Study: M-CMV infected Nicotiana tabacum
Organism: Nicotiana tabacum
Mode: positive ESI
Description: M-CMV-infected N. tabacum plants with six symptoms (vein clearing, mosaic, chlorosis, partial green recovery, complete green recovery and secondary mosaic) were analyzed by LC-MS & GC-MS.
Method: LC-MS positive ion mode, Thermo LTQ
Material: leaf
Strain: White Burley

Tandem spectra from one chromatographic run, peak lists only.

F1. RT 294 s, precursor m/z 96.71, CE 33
95.82: 100
96.96: 52

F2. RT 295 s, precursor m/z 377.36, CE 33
219.18: 10
341.26: 5
359.40: 100
360.39: 17

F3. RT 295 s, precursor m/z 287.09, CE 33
145.07: 6
159.03: 6
160.91: 4
173.13: 6
175.22: 4
199.07: 8
203.12: 6
213.27: 10
227.20: 8
229.19: 20
231.26: 6
243.21: 4
245.19: 4
259.30: 5
268.40: 18
269.34: 100
270.45: 14

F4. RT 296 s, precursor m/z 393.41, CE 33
361.34: 100
362.36: 20

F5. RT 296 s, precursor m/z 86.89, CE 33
69.01: 2
86.95: 100

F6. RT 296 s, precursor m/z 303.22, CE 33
177.06: 11
187.07: 5
227.18: 7
245.23: 6
259.27: 6
267.30: 20
285.32: 100

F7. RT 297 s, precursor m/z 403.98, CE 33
387.21: 100

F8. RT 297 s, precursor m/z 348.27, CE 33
195.00: 15
213.02: 100
295.23: 18
313.05: 12

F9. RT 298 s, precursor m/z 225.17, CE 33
99.88: 100
100.96: 5
143.11: 5

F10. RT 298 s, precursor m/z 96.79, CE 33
95.88: 100
97.02: 45

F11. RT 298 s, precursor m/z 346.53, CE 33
284.31: 100
285.35: 19
328.35: 11

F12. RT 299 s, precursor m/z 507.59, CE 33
203.07: 6
327.38: 100
328.37: 20
329.40: 17

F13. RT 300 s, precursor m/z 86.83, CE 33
68.97: 1
86.91: 100

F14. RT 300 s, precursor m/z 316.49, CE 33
106.05: 5
245.32: 4
256.39: 5
261.07: 4
263.23: 4
280.41: 60
281.47: 10
298.34: 100
299.31: 24

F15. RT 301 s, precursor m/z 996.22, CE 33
376.16: 16
489.17: 19
504.41: 18
579.43: 6
588.32: 17
589.50: 6
713.44: 11
731.59: 100
732.53: 26
783.56: 6
784.33: 16
792.34: 8
812.36: 8
821.21: 9
821.96: 8
834.24: 7
852.48: 8
853.67: 11
854.62: 7
855.81: 16
856.43: 7
868.75: 9
873.09: 8
877.33: 7
878.26: 8
884.78: 29
885.69: 7
903.13: 74
917.41: 16
918.16: 87
927.11: 19
927.88: 9
932.49: 11
955.34: 34
956.10: 18
974.52: 9

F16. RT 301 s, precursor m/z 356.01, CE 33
161.11: 12
195.05: 13
196.96: 100
221.24: 5
267.17: 9
284.26: 4
285.10: 7
303.25: 17
309.49: 4
311.36: 6
313.45: 6
319.38: 6
320.60: 7
321.40: 17
323.27: 13
324.29: 4
325.22: 5
336.63: 8
337.33: 30
338.10: 76
339.27: 9

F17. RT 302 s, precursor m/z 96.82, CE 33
54.92: 1
69.02: 1
96.84: 100

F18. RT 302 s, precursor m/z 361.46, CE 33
219.14: 100
220.19: 9
343.28: 63
344.36: 13

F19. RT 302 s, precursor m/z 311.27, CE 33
237.05: 29
255.17: 45
293.11: 100

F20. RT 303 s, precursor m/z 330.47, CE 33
106.08: 6
286.42: 6
312.44: 100
313.43: 21

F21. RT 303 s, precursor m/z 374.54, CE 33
312.42: 100
313.51: 21
356.50: 11

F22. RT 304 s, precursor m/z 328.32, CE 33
275.34: 52
293.08: 100

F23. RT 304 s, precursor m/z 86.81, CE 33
69.01: 1
87.01: 100

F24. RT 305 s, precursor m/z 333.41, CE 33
263.13: 65
264.07: 9
277.22: 11
296.24: 4
297.13: 8
301.11: 6
314.53: 24
315.35: 100
316.40: 19

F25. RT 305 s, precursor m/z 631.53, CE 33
469.38: 100
470.38: 19

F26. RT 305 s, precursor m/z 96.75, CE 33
95.80: 100
96.92: 35

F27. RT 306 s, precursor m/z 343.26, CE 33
189.15: 29
220.15: 5
245.29: 5
259.11: 9
307.25: 7
324.75: 14
325.37: 100
326.32: 19

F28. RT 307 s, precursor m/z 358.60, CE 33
190.13: 6
314.40: 5
340.57: 100
341.52: 26

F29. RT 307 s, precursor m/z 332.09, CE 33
149.01: 14
314.86: 100

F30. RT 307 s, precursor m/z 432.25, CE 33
415.16: 100
